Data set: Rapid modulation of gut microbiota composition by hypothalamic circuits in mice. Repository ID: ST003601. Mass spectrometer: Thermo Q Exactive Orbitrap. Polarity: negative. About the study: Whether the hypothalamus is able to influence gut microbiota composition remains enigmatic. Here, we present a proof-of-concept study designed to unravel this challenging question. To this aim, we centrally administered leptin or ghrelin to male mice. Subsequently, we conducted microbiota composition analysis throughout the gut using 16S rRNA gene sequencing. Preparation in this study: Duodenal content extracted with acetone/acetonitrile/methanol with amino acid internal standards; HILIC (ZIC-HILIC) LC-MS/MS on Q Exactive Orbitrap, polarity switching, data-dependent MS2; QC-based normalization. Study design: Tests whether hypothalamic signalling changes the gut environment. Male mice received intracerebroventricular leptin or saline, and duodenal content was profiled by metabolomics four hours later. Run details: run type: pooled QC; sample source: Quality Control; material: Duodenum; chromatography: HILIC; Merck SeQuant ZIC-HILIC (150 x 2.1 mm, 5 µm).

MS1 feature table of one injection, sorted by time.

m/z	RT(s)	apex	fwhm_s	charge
90.9809	14	1.3e5	26	-
189.0778	18	5.0e4	39	-
147.0059	18	3.7e4	43	-
237.8612	18	2.8e4	23	-
181.9004	18	2.6e4	20	-
179.0575	18	1.8e4	23	-
289.0677	21	3.9e4	20	-
133.9931	21	2.1e4	26	-
160.0162	21	1.9e4	16	-
134.0507	21	1.7e4	23	-
200.0323	24	2.9e4	29	-
91.0014	28	6.5e5	56	-
403.3067	28	2.3e4	23	-
154.8819	28	2.3e4	26	-
189.8626	28	2.0e4	39	-
91.0073	31	4.6e5	36	-
165.9070	31	4.7e4	46	-
305.8762	31	4.7e4	33	-
164.8921	31	1.9e4	33	-
101.9820	31	1.9e4	16	-
112.8973	31	1.9e4	26	-
66.0097	34	3.5e5	16	-
137.0003	34	5.7e4	16	-
146.9731	34	4.3e4	20	-
172.9425	34	2.3e4	20	-
159.0785	34	1.9e4	23	-
156.0316	34	1.9e4	33	-
183.0575	37	5.1e4	30	-
183.0006	41	1.3e5	36	-
223.9004	41	6.1e4	46	-
156.0675	41	2.4e4	16	-
182.9981	44	3.0e5	33	-
183.0053	44	1.4e5	26	-
165.0567	44	2.1e4	33	-
309.1739	50	6.0e5	17	-
353.2006	50	2.8e5	13	-
279.2331	54	6.3e5	10	-
389.2007	54	5.4e5	14	-
361.2026	54	4.3e5	10	-
347.1869	54	1.8e5	14	-
